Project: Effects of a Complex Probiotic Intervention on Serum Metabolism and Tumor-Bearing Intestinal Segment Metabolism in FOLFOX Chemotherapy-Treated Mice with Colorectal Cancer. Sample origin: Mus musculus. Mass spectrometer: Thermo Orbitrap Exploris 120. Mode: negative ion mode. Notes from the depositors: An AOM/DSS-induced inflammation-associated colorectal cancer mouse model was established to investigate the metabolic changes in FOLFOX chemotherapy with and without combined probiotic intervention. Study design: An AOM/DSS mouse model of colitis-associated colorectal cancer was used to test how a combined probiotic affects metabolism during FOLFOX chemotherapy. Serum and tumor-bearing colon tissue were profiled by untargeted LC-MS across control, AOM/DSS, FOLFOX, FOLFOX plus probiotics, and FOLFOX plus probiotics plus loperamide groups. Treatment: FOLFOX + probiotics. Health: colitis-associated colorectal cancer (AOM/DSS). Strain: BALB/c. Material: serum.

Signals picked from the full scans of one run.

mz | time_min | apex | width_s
112.015 | 3.07 | 2.7e4 | 4
492.834 | 3.07 | 2.2e4 | 5
254.890 | 3.07 | 2.1e4 | 4
370.945 | 3.07 | 2.0e4 | 5
448.845 | 3.08 | 1.3e5 | 9
530.791 | 3.08 | 6.6e4 | 5
628.767 | 3.08 | 6.2e4 | 9
352.866 | 3.08 | 5.3e4 | 9
378.240 | 3.08 | 5.0e4 | 15
244.981 | 3.08 | 3.2e4 | 6
394.858 | 3.08 | 2.7e4 | 5
183.015 | 3.08 | 2.4e4 | 10
643.088 | 3.08 | 2.3e4 | 11
187.072 | 3.10 | 7.7e5 | 3
236.860 | 3.10 | 1.3e5 | 5
334.837 | 3.10 | 1.1e5 | 5
296.099 | 3.10 | 7.6e4 | 5
432.814 | 3.10 | 7.3e4 | 5
395.853 | 3.10 | 3.4e4 | 6
434.812 | 3.10 | 3.1e4 | 5
532.790 | 3.10 | 3.0e4 | 5
238.858 | 3.10 | 2.8e4 | 6
161.944 | 3.10 | 2.6e4 | 6
628.824 | 3.10 | 2.2e4 | 6
178.035 | 3.10 | 2.1e4 | 10
390.804 | 3.10 | 2.0e4 | 4
116.035 | 3.11 | 6.5e5 | 5
216.987 | 3.11 | 8.9e4 | 4
376.905 | 3.11 | 6.4e4 | 16
474.882 | 3.11 | 5.1e4 | 13
164.937 | 3.11 | 5.1e4 | 7
591.807 | 3.11 | 5.1e4 | 9
493.830 | 3.11 | 4.2e4 | 5
612.794 | 3.11 | 2.4e4 | 5
710.770 | 3.11 | 2.0e4 | 5
162.939 | 3.12 | 6.7e5 | 8
432.871 | 3.12 | 4.4e4 | 6
530.848 | 3.12 | 3.6e4 | 6
158.045 | 3.12 | 3.2e4 | 8
416.840 | 3.12 | 2.4e4 | 5
451.820 | 3.12 | 2.1e4 | 6
514.817 | 3.12 | 2.1e4 | 6
173.944 | 3.12 | 2.0e4 | 10
196.072 | 3.14 | 4.6e5 | 3
334.895 | 3.14 | 4.1e4 | 10
575.833 | 3.14 | 3.0e4 | 4
353.843 | 3.14 | 2.8e4 | 6
477.857 | 3.14 | 2.7e4 | 7
314.064 | 3.14 | 2.5e4 | 8
201.012 | 3.14 | 2.5e4 | 6
495.267 | 3.14 | 2.3e4 | 6
398.122 | 3.14 | 2.2e4 | 7
174.992 | 3.15 | 4.3e4 | 13
236.918 | 3.15 | 2.7e4 | 10
318.863 | 3.15 | 2.2e4 | 10
88.040 | 3.16 | 5.0e5 | 3
341.083 | 3.16 | 4.1e5 | 6
131.046 | 3.16 | 3.0e5 | 2
173.056 | 3.16 | 2.8e5 | 3
242.051 | 3.16 | 9.0e4 | 10
325.088 | 3.16 | 5.6e4 | 8
103.003 | 3.16 | 4.1e4 | 12
155.046 | 3.16 | 2.7e4 | 4
360.105 | 3.16 | 2.6e4 | 5
425.123 | 3.16 | 2.3e4 | 7
244.118 | 3.18 | 1.3e5 | 2
213.113 | 3.20 | 5.2e4 | 3
170.942 | 3.20 | 3.2e4 | 3
458.908 | 3.20 | 3.2e4 | 8
379.880 | 3.20 | 2.4e4 | 8
556.885 | 3.20 | 2.3e4 | 9
514.875 | 3.20 | 2.0e4 | 8
243.123 | 3.20 | 2.0e4 | 3
199.097 | 3.22 | 1.4e5 | 3
307.083 | 3.22 | 1.3e5 | 5
229.082 | 3.22 | 1.2e5 | 10
165.019 | 3.22 | 4.1e4 | 12
278.928 | 3.22 | 4.0e4 | 12
306.087 | 3.22 | 3.5e4 | 6
616.897 | 3.22 | 2.1e4 | 6
278.000 | 3.22 | 2.1e4 | 6
318.921 | 3.22 | 2.0e4 | 6
167.021 | 3.23 | 5.6e4 | 6
201.113 | 3.23 | 4.6e4 | 3
360.931 | 3.23 | 3.8e4 | 7
416.898 | 3.23 | 2.2e4 | 7
181.014 | 3.23 | 2.0e4 | 8
254.015 | 3.24 | 3.2e4 | 7
478.984 | 3.24 | 3.0e4 | 5
524.938 | 3.26 | 4.8e4 | 2
532.981 | 3.28 | 1.4e6 | 3
103.040 | 3.28 | 3.0e5 | 3
299.005 | 3.28 | 2.1e5 | 2
127.001 | 3.29 | 1.8e6 | 8
171.027 | 3.29 | 1.3e6 | 8
472.002 | 3.29 | 5.0e5 | 8
1079.489 | 3.30 | 2.0e6 | 5
373.009 | 3.30 | 1.5e6 | 8
956.987 | 3.30 | 1.1e6 | 5
1079.992 | 3.30 | 1.1e6 | 4
567.004 | 3.30 | 1.0e6 | 7
291.006 | 3.30 | 9.9e5 | 7
619.017 | 3.30 | 9.7e5 | 6
1038.990 | 3.30 | 8.3e5 | 5
308.030 | 3.30 | 7.4e5 | 4
499.038 | 3.30 | 6.3e5 | 5
731.009 | 3.30 | 5.8e5 | 5
957.490 | 3.30 | 5.0e5 | 5
347.019 | 3.30 | 4.6e5 | 7
752.483 | 3.30 | 4.0e5 | 5
209.003 | 3.30 | 3.4e5 | 7
1190.513 | 3.31 | 1.6e6 | 4
537.014 | 3.31 | 1.6e6 | 6
785.012 | 3.31 | 7.6e5 | 3
402.998 | 3.31 | 6.7e5 | 7
1125.384 | 3.31 | 6.1e5 | 4
94.447 | 3.31 | 5.1e5 | 3
1097.716 | 3.31 | 5.0e5 | 5
85.335 | 3.31 | 4.9e5 | 3
137.759 | 3.31 | 4.8e5 | 4
76.256 | 3.31 | 3.0e5 | 6
455.012 | 3.32 | 1.8e6 | 7
70.449 | 3.32 | 1.8e6 | 4
97.672 | 3.32 | 1.7e6 | 4
79.560 | 3.32 | 1.3e6 | 4
106.783 | 3.32 | 1.1e6 | 3
100.334 | 3.32 | 1.0e6 | 4
109.445 | 3.32 | 8.4e5 | 4
1152.384 | 3.32 | 7.4e5 | 4
115.894 | 3.32 | 7.1e5 | 3
604.015 | 3.32 | 6.7e5 | 7
103.558 | 3.32 | 6.5e5 | 3
89.891 | 3.32 | 6.3e5 | 3
1188.041 | 3.32 | 6.1e5 | 3
797.993 | 3.32 | 6.0e5 | 3
715.997 | 3.32 | 5.8e5 | 3
401.040 | 3.32 | 5.8e5 | 5
99.003 | 3.32 | 5.8e5 | 4
118.557 | 3.32 | 5.7e5 | 3
88.671 | 3.32 | 5.7e5 | 3
155.032 | 3.32 | 5.0e5 | 7
337.234 | 3.32 | 4.5e5 | 8
783.021 | 3.32 | 4.4e5 | 5
867.015 | 3.32 | 3.7e5 | 3
593.027 | 3.32 | 3.6e5 | 6
95.778 | 3.32 | 3.4e5 | 3
1038.488 | 3.33 | 2.0e6 | 5
997.487 | 3.33 | 1.9e6 | 5
1161.490 | 3.33 | 1.4e6 | 5
82.111 | 3.33 | 1.4e6 | 6
91.222 | 3.33 | 1.2e6 | 5
701.020 | 3.33 | 1.1e6 | 6
1168.359 | 3.33 | 1.1e6 | 3
1168.693 | 3.33 | 9.4e5 | 3
649.006 | 3.33 | 7.1e5 | 7
96.757 | 3.33 | 6.1e5 | 5
80.780 | 3.33 | 4.8e5 | 3
86.667 | 3.33 | 4.1e5 | 4
124.001 | 3.33 | 3.6e5 | 7
553.010 | 3.33 | 3.6e5 | 7
1131.970 | 3.35 | 1.8e6 | 4
72.999 | 3.35 | 1.7e6 | 6
673.025 | 3.35 | 1.4e6 | 7
533.990 | 3.35 | 1.2e6 | 8
769.521 | 3.35 | 8.1e5 | 5
485.001 | 3.35 | 7.7e5 | 7
645.515 | 3.35 | 7.7e5 | 5
77.555 | 3.35 | 4.9e5 | 5
82.003 | 3.35 | 4.7e5 | 8
1020.945 | 3.36 | 1.7e6 | 3
968.466 | 3.36 | 1.3e6 | 7
1009.467 | 3.36 | 1.2e6 | 6
886.463 | 3.36 | 1.2e6 | 7
927.465 | 3.36 | 1.2e6 | 5
1091.470 | 3.36 | 1.1e6 | 4
1173.473 | 3.36 | 1.0e6 | 5
1102.949 | 3.36 | 9.9e5 | 6
1021.448 | 3.36 | 9.1e5 | 3
676.990 | 3.36 | 8.8e5 | 7
1184.950 | 3.36 | 8.5e5 | 3
942.994 | 3.36 | 7.9e5 | 7
1144.455 | 3.36 | 6.4e5 | 3
595.489 | 3.36 | 5.6e5 | 4
1033.430 | 3.36 | 3.6e5 | 3
74.331 | 3.36 | 3.2e5 | 3
635.988 | 3.37 | 1.9e6 | 4
856.940 | 3.37 | 1.9e6 | 3
897.942 | 3.37 | 1.8e6 | 4
594.988 | 3.37 | 1.6e6 | 5
938.943 | 3.37 | 1.6e6 | 3
729.972 | 3.37 | 1.5e6 | 5
575.493 | 3.37 | 1.5e6 | 7
845.462 | 3.37 | 1.4e6 | 4
628.475 | 3.37 | 1.4e6 | 4
1032.927 | 3.37 | 1.4e6 | 3
1061.948 | 3.37 | 1.3e6 | 3
884.952 | 3.37 | 1.3e6 | 5
1114.931 | 3.37 | 1.3e6 | 3
804.461 | 3.37 | 1.3e6 | 3
141.028 | 3.37 | 1.2e6 | 7
763.460 | 3.37 | 1.2e6 | 3
966.955 | 3.37 | 1.2e6 | 4
770.973 | 3.37 | 1.1e6 | 3
898.444 | 3.37 | 9.1e5 | 3
545.970 | 3.37 | 8.6e5 | 5
991.925 | 3.37 | 7.8e5 | 3
1155.932 | 3.37 | 7.2e5 | 3
823.955 | 3.37 | 6.6e5 | 3
636.490 | 3.37 | 6.4e5 | 5
689.473 | 3.37 | 5.6e5 | 3
864.958 | 3.37 | 5.5e5 | 3
1048.960 | 3.37 | 5.3e5 | 7
1115.432 | 3.37 | 5.3e5 | 3
717.993 | 3.37 | 4.5e5 | 3
1126.911 | 3.37 | 3.9e5 | 3
307.996 | 3.37 | 3.0e5 | 3
721.956 | 3.38 | 2.0e6 | 3
647.969 | 3.38 | 1.7e6 | 3
606.968 | 3.38 | 1.5e6 | 3
662.059 | 3.38 | 1.5e6 | 2
950.923 | 3.38 | 1.3e6 | 3
815.940 | 3.38 | 1.2e6 | 3
598.953 | 3.38 | 1.0e6 | 6
553.985 | 3.38 | 9.9e5 | 8
252.045 | 3.38 | 9.5e5 | 3
774.938 | 3.38 | 8.4e5 | 3
389.999 | 3.38 | 8.1e5 | 8
782.953 | 3.38 | 7.9e5 | 3
802.950 | 3.38 | 7.5e5 | 5
587.474 | 3.38 | 7.4e5 | 4
741.952 | 3.38 | 7.3e5 | 3
909.924 | 3.38 | 6.8e5 | 2
868.922 | 3.38 | 6.8e5 | 5
733.937 | 3.38 | 6.1e5 | 4
1085.908 | 3.38 | 6.0e5 | 3
648.471 | 3.38 | 5.1e5 | 3
794.933 | 3.38 | 4.7e5 | 2
835.936 | 3.38 | 4.6e5 | 3
816.441 | 3.38 | 4.6e5 | 3
1044.910 | 3.38 | 4.1e5 | 3
753.934 | 3.38 | 3.7e5 | 3
681.456 | 3.38 | 3.6e5 | 3
876.938 | 3.38 | 2.8e5 | 3
532.981 | 3.39 | 2.0e6 | 7
639.954 | 3.39 | 1.0e6 | 4
565.967 | 3.39 | 7.0e5 | 5
700.952 | 3.39 | 6.7e5 | 3
119.016 | 3.39 | 5.3e5 | 3
173.017 | 3.39 | 5.1e5 | 2
659.950 | 3.39 | 4.9e5 | 5
786.919 | 3.39 | 4.9e5 | 5
962.904 | 3.39 | 3.9e5 | 2
720.948 | 3.39 | 3.9e5 | 5
607.470 | 3.39 | 3.8e5 | 3
456.043 | 3.39 | 3.5e5 | 3
179.037 | 3.39 | 2.8e5 | 3
522.015 | 3.39 | 2.7e5 | 3
734.438 | 3.39 | 2.7e5 | 2
504.969 | 3.39 | 2.3e5 | 5
179.055 | 3.39 | 2.3e5 | 3
646.039 | 3.40 | 2.0e6 | 3
622.078 | 3.40 | 1.8e6 | 3
480.055 | 3.40 | 1.8e6 | 3
728.042 | 3.40 | 1.7e6 | 3
234.046 | 3.40 | 1.5e6 | 3
398.052 | 3.40 | 1.4e6 | 3
316.049 | 3.40 | 1.3e6 | 3
562.057 | 3.40 | 1.3e6 | 3
564.037 | 3.40 | 1.2e6 | 2
704.080 | 3.40 | 9.7e5 | 3
482.034 | 3.40 | 6.4e5 | 3
668.021 | 3.40 | 5.7e5 | 3
892.048 | 3.40 | 5.4e5 | 3
750.023 | 3.40 | 5.3e5 | 2
644.060 | 3.40 | 5.2e5 | 2
633.487 | 3.40 | 3.9e5 | 2
834.007 | 3.40 | 3.4e5 | 2
89.043 | 3.40 | 3.4e5 | 2
112.051 | 3.40 | 2.7e5 | 7
592.485 | 3.40 | 2.4e5 | 3
129.019 | 3.40 | 1.3e5 | 3
551.485 | 3.40 | 1.3e5 | 3
152.043 | 3.41 | 9.8e5 | 3
182.031 | 3.41 | 4.1e5 | 3
586.019 | 3.41 | 3.1e5 | 3
155.001 | 3.41 | 3.0e5 | 4
116.071 | 3.41 | 2.5e5 | 8
839.902 | 3.41 | 1.2e5 | 4
450.978 | 3.42 | 1.5e6 | 7
172.957 | 3.42 | 1.4e6 | 3
196.993 | 3.42 | 4.6e5 | 3
232.924 | 3.42 | 4.1e5 | 2
638.945 | 3.42 | 3.7e5 | 7
671.931 | 3.42 | 3.0e5 | 4
101.024 | 3.42 | 2.8e5 | 9
103.040 | 3.42 | 2.7e5 | 9
191.019 | 3.42 | 2.6e5 | 3
745.917 | 3.42 | 2.5e5 | 5
94.980 | 3.42 | 2.4e5 | 3
569.932 | 3.42 | 2.2e5 | 5
235.953 | 3.42 | 2.1e5 | 3
75.008 | 3.42 | 2.0e5 | 2
892.882 | 3.42 | 1.9e5 | 5
810.881 | 3.42 | 1.7e5 | 6
577.946 | 3.42 | 1.7e5 | 5
154.947 | 3.42 | 1.7e5 | 2
599.454 | 3.42 | 1.6e5 | 4
806.915 | 3.42 | 1.5e5 | 3
163.024 | 3.42 | 1.5e5 | 2
798.900 | 3.42 | 1.4e5 | 3
826.913 | 3.42 | 1.2e5 | 5
847.919 | 3.42 | 1.2e5 | 3
147.946 | 3.42 | 9.9e4 | 4
368.975 | 3.43 | 1.1e6 | 7
286.973 | 3.43 | 5.4e5 | 6
516.950 | 3.43 | 5.4e5 | 6
704.916 | 3.43 | 4.0e5 | 7
101.980 | 3.43 | 3.0e5 | 5
156.990 | 3.43 | 2.4e5 | 13
610.933 | 3.43 | 2.2e5 | 7
112.985 | 3.43 | 2.1e5 | 3
712.932 | 3.43 | 2.1e5 | 5
556.942 | 3.43 | 1.9e5 | 5
663.915 | 3.43 | 1.6e5 | 7
141.034 | 3.43 | 1.6e5 | 2
724.914 | 3.43 | 1.6e5 | 5
589.928 | 3.43 | 1.2e5 | 5
114.056 | 3.43 | 6.3e4 | 8
132.867 | 3.43 | 5.6e4 | 5
854.841 | 3.43 | 5.4e4 | 5
204.970 | 3.45 | 3.8e5 | 7
434.947 | 3.45 | 3.6e5 | 6
352.944 | 3.45 | 2.8e5 | 5
146.082 | 3.45 | 2.3e5 | 3
540.911 | 3.45 | 1.6e5 | 5
716.896 | 3.45 | 1.3e5 | 5
581.912 | 3.45 | 1.3e5 | 5
536.946 | 3.45 | 1.2e5 | 6
642.910 | 3.45 | 1.1e5 | 6
769.879 | 3.45 | 1.0e5 | 6
194.905 | 3.45 | 9.9e4 | 18
834.842 | 3.45 | 9.6e4 | 6
548.926 | 3.45 | 8.8e4 | 6
822.860 | 3.45 | 8.7e4 | 5
124.040 | 3.45 | 7.6e4 | 11
654.890 | 3.45 | 6.7e4 | 6
507.925 | 3.45 | 5.9e4 | 3
740.858 | 3.45 | 5.9e4 | 6
631.431 | 3.45 | 5.2e4 | 5
495.944 | 3.45 | 4.7e4 | 4
111.020 | 3.45 | 4.4e4 | 6
217.002 | 3.46 | 6.3e5 | 28
220.118 | 3.46 | 5.9e5 | 3
622.914 | 3.46 | 2.4e5 | 6
728.877 | 3.46 | 1.7e5 | 6
474.940 | 3.46 | 1.4e5 | 5
675.895 | 3.46 | 1.3e5 | 6
182.988 | 3.46 | 1.3e5 | 8
695.893 | 3.46 | 1.0e5 | 6
736.894 | 3.46 | 9.9e4 | 6
183.027 | 3.46 | 9.0e4 | 3
687.876 | 3.46 | 8.9e4 | 5
781.860 | 3.46 | 8.8e4 | 4
634.895 | 3.46 | 8.4e4 | 4
646.875 | 3.46 | 8.1e4 | 5
916.845 | 3.46 | 7.8e4 | 6
981.807 | 3.46 | 7.1e4 | 4
899.805 | 3.46 | 6.4e4 | 5
830.879 | 3.46 | 6.4e4 | 3
580.903 | 3.46 | 6.3e4 | 4
141.032 | 3.46 | 6.2e4 | 6
752.838 | 3.46 | 6.1e4 | 3
875.842 | 3.46 | 6.0e4 | 4
969.828 | 3.46 | 6.0e4 | 4
928.825 | 3.46 | 5.0e4 | 5
344.957 | 3.46 | 4.7e4 | 14
188.939 | 3.46 | 4.7e4 | 5
1001.803 | 3.46 | 4.7e4 | 3
498.901 | 3.46 | 4.5e4 | 3
883.859 | 3.46 | 4.4e4 | 3
887.824 | 3.46 | 4.2e4 | 5
134.865 | 3.46 | 3.6e4 | 4
686.868 | 3.46 | 2.9e4 | 3
392.937 | 3.47 | 1.1e5 | 6
269.248 | 3.47 | 1.1e5 | 24
310.934 | 3.47 | 9.2e4 | 4
304.235 | 3.47 | 9.1e4 | 24
295.227 | 3.47 | 7.9e4 | 15
858.803 | 3.47 | 5.6e4 | 4
458.908 | 3.47 | 5.6e4 | 5
793.840 | 3.47 | 4.9e4 | 5
376.905 | 3.47 | 4.5e4 | 3
1075.794 | 3.47 | 3.9e4 | 4
201.025 | 3.48 | 1.9e5 | 26
270.941 | 3.48 | 1.3e5 | 6
131.034 | 3.48 | 8.6e4 | 10
171.065 | 3.48 | 6.5e4 | 2
164.977 | 3.48 | 6.5e4 | 7
842.861 | 3.48 | 3.7e4 | 4
564.872 | 3.48 | 3.3e4 | 4
